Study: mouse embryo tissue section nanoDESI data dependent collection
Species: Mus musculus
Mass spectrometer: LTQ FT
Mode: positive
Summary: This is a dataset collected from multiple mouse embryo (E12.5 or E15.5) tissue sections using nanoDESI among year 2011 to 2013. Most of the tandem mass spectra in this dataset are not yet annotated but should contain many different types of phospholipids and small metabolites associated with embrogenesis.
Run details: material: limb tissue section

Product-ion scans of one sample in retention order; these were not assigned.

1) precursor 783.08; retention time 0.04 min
Product m/z  Abund
577.474  22
599.510  222
600.598  87
723.396  1000
724.465  333

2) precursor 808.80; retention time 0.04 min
Product m/z  Abund
552.325  35
624.539  35
625.541  304
626.556  119
747.414  23
748.641  248
749.504  1000
750.525  446

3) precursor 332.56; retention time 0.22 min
Product m/z  Abund
103.003  51
104.070  44
137.130  121
139.971  38
144.081  39
146.995  59
151.047  45
162.023  73
170.132  54
172.062  46
185.893  1000
186.863  241
212.015  124
214.096  33
214.988  58
230.088  43
235.005  44
243.170  81
269.974  53
271.212  42
274.819  79
285.165  95
287.297  65
296.148  35
297.164  134
314.238  58
315.008  138
316.272  71

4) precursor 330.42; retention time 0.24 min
Product m/z  Abund
140.058  107
148.071  236
164.899  1000
182.083  142
182.945  152
191.143  199
197.078  636
200.237  168
201.113  122
205.054  140
206.185  343
213.966  571
218.153  120
219.157  188
224.811  203
255.268  175
258.981  110
262.036  271
267.821  224
269.871  117
271.080  448
273.032  302
287.257  799
296.093  1000
298.323  105
311.240  606
312.139  320
313.088  487

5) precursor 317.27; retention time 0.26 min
Product m/z  Abund
100.999  29
169.964  1000
171.137  73
177.092  20
185.869  29
186.814  25
188.961  133
206.191  23
207.251  82
212.021  39
230.135  24
250.175  52
256.153  28
257.217  214
258.265  32
259.051  81
270.016  44
271.092  65
272.018  24
274.006  63
298.039  72
299.299  49

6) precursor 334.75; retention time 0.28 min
Product m/z  Abund
140.023  123
147.824  53
151.162  68
162.043  79
170.103  114
186.103  303
186.977  368
188.004  662
197.144  57
204.975  124
207.232  70
215.192  161
217.174  145
226.991  128
243.930  75
245.281  65
246.183  49
261.197  50
262.129  108
267.249  52
269.888  98
275.043  406
290.152  59
291.251  205
305.180  1000
316.010  295
317.179  279
318.015  74

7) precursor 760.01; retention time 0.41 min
Product m/z  Abund
249.190  75
264.924  204
281.090  904
282.198  107
283.127  58
327.319  70
359.937  66
414.674  81
429.279  111
493.269  84
495.197  149
497.069  118
503.825  173
505.516  99
509.880  77
577.394  184
600.331  118
605.620  112
621.548  85
623.605  77
635.700  214
644.349  108
654.757  127
661.425  215
700.298  419
701.434  1000
702.373  105
714.443  138

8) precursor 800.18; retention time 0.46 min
Product m/z  Abund
615.511  74
616.466  92
617.405  80
674.629  21
675.491  97
676.630  53
706.346  26
725.637  43
739.457  1000
740.411  940
741.545  711
781.427  24
782.511  30

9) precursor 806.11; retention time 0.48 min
Product m/z  Abund
522.446  49
523.351  24
548.263  23
621.537  191
622.493  183
623.624  341
681.423  27
719.323  50
745.395  1000
746.447  730
747.537  928

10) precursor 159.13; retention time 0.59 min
Product m/z  Abund
53.922  98
56.948  107
70.887  23
81.980  194
82.987  21
88.991  37
99.058  44
100.998  23
101.994  488
102.985  354
111.014  20
112.118  46
113.093  73
114.040  37
116.112  60
117.030  87
121.913  28
123.076  31
126.986  24
129.956  1000
131.071  142
141.104  550
142.120  57

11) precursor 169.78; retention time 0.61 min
Product m/z  Abund
81.022  27
88.033  32
95.036  95
107.006  43
109.057  69
111.083  44
123.073  127
125.082  24
127.058  24
133.067  112
151.054  1000
152.097  77
153.085  24

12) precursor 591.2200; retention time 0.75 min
Product m/z  Abund
254.270  179
258.090  43
290.132  70
292.237  30
305.272  43
321.336  70
322.995  66
411.320  56
417.248  30
420.394  79
467.537  82
468.388  65
490.347  26
491.166  156
505.448  158
518.317  30
531.477  1000
534.619  136
545.213  53
572.572  125
573.414  100
574.649  180
